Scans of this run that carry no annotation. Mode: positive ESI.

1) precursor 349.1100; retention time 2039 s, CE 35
**VS [> 60 %]** 230.9621 331.0005
**S [25–60 %]** 248.9897
**M [5–25 %]** 148.9948 174.9870
**W [≤ 5 %]** 130.8392 134.8456 137.1745 199.2239 244.0378 249.9735 255.0466 265.2378 275.1267 277.1024 290.2005 290.9255 313.3138 314.2388 318.0231 321.1470 324.7513 329.3403 338.1290 340.2215 342.3917

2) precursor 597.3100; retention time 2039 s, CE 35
**VS [> 60 %]** 287.1806 304.3272 450.2816 580.5281 584.7523 585.7659
**S [25–60 %]** 432.2565 524.7463 534.0754 534.9217 535.7083 561.2008 562.3951 563.6559 568.7224 569.5327 571.6730 575.5411 578.3986 579.2609 583.0587 583.7479 588.3185 589.1639
**M [5–25 %]** 245.1903 395.3903 415.3936 441.6557 505.4745 536.6417 539.5761 542.2158 564.9155 567.4468 576.4397 586.4290

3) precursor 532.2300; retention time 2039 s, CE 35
**VS [> 60 %]** 497.2180 515.0646 522.4185 523.2017
**S [25–60 %]** 479.3455 481.7964 514.2455 517.6296 519.7842 521.2825
**M [5–25 %]** 212.8930 343.2386 372.8058 394.8226 399.3818 425.8937 443.4031 456.0198 467.0733 469.8078 477.7711 482.7731 488.1971 491.7441 494.1434 496.5869 500.3843 501.2724 502.8397 503.5627 504.7534 509.5457 511.7772 515.8030 524.6992 525.4545

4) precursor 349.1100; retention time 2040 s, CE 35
**VS [> 60 %]** 331.1285
**S [25–60 %]** 230.9576
**M [5–25 %]** 148.9215 174.8808 249.0088 339.7825
**W [≤ 5 %]** 130.9690 164.1122 213.0740 218.9883 260.1710 275.2485 276.9576 284.2599 290.1200 302.7449 304.8352 308.2122 318.7549 341.3412

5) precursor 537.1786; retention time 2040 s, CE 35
**VS [> 60 %]** 437.2103
**S [25–60 %]** 519.4102
**M [5–25 %]** 289.0587 416.3484 419.3503 438.2034 447.6890 470.4501 478.3378 483.1118 507.5107 510.2640 520.4128 522.3009 524.5677 525.8953 526.7488 528.0004
**W [≤ 5 %]** 205.8329 251.8144 271.2446 389.0751 405.0621 423.3311 441.6533 450.1935 457.3037 471.1822 482.1723 499.0912 504.1812 509.2863 511.3149 515.8002 523.0207 528.7524

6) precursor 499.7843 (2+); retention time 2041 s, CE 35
**VS [> 60 %]** 814.5239
**S [25–60 %]** 491.0901 541.4474 701.4517
**M [5–25 %]** 185.0751 303.1773 370.1353 407.9013 412.6188 426.3875 439.4327 451.4804 458.2914 459.3467 468.0078 481.5314 485.4385 488.0813 489.3452 490.2439 531.0793 550.4883 568.7194 570.6765 592.4341 604.3056 607.6354 614.4869 702.5221 738.6624 752.5098 815.5825 851.5283 852.4699 885.5443 886.6814

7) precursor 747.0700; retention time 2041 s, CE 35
**VS [> 60 %]** 570.3601
**S [25–60 %]** 707.4681 726.7451 728.1639 729.0875 730.0772 731.3527 733.0063 734.7413 735.4971
**M [5–25 %]** 534.3366 535.2402 571.4985 572.3444 574.3915 613.2014 622.0489 633.4040 666.1223 670.0958 674.2187 674.8978 689.4835 701.9516 702.9254 708.6711 710.8497 711.9612 718.1249 722.4605 723.7781 724.5304 725.9080 733.7093 736.3566 737.4251

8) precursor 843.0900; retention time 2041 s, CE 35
**VS [> 60 %]** 824.2989 827.1266 830.3702
**S [25–60 %]** 674.1718 733.5185 757.3456 780.5771 796.8895 802.1757 805.7239 806.8449 811.7636 814.6088 817.4478 819.4138 825.2554 827.8732 828.8528 829.6402 834.7798
**M [5–25 %]** 307.9586 547.9370 590.6964 671.3375 680.5311 710.5629 754.2394 755.9625 764.4418 778.0328 782.6447 788.3283 789.4646 808.1529 820.0327 831.1216

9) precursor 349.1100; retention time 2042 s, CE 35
**VS [> 60 %]** 330.9624
**S [25–60 %]** 230.9884
**M [5–25 %]** 149.0412 175.0627 248.9771
**W [≤ 5 %]** 130.9822 195.0101 212.8166 221.0638 237.1706 260.1770 261.1135 289.3332 303.0755 306.8899 321.1646 331.8286 339.9375

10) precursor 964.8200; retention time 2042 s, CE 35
**VS [> 60 %]** 693.5862 750.6181 910.9383 925.2734 935.8698 939.6060 947.2994 950.6950 951.8090 952.8444
**S [25–60 %]** 657.0310 691.1014 736.1954 841.4981 870.1445 888.7925 920.8505 938.2251 946.1311 953.7429
**M [5–25 %]** 578.0524 611.1719 627.5231 689.3759 779.8503 791.7681 816.9591 854.9399 866.5681 904.7635 932.1270 937.4526 956.1196
**W [≤ 5 %]** 575.7167

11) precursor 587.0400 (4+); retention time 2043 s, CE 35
**VS [> 60 %]** 706.6444
**S [25–60 %]** 745.0157 1930.7994
**M [5–25 %]** 554.5738 568.6085 569.4108 572.5540 573.4598 574.2892 576.0239 578.2624 654.1458 674.3670 675.0540 683.0186 692.1804 700.6545 725.7000 739.2077 1813.9127 1882.2001 1902.1910 1942.6046 1964.1331 1965.6388 1969.2220 1970.6605 1971.3180 1976.6937 1992.1996 1995.2482
**W [≤ 5 %]** 567.6867 570.2092 624.0434 694.9527 1975.7213

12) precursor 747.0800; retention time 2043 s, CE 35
**VS [> 60 %]** 570.3664 730.5624 735.5624
**S [25–60 %]** 520.2775 571.3704 657.0826 716.2787 720.2534 725.8738 728.9887 731.4105 732.7048 734.9090 738.2396
**M [5–25 %]** 428.5018 549.3484 616.4886 642.6944 652.2886 655.8646 666.3481 669.3774 687.7579 691.2941 695.9066 697.3046 698.2543 704.5414 706.8953 711.4509 714.2644 719.6317 722.2888 729.8112 733.9678 736.5662

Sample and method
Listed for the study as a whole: food metagenome, blank sample
Acquired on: LTQ-FT (Thermo Fisher Scientific)
Sample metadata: organism: food metagenome; food: Bread
Dataset: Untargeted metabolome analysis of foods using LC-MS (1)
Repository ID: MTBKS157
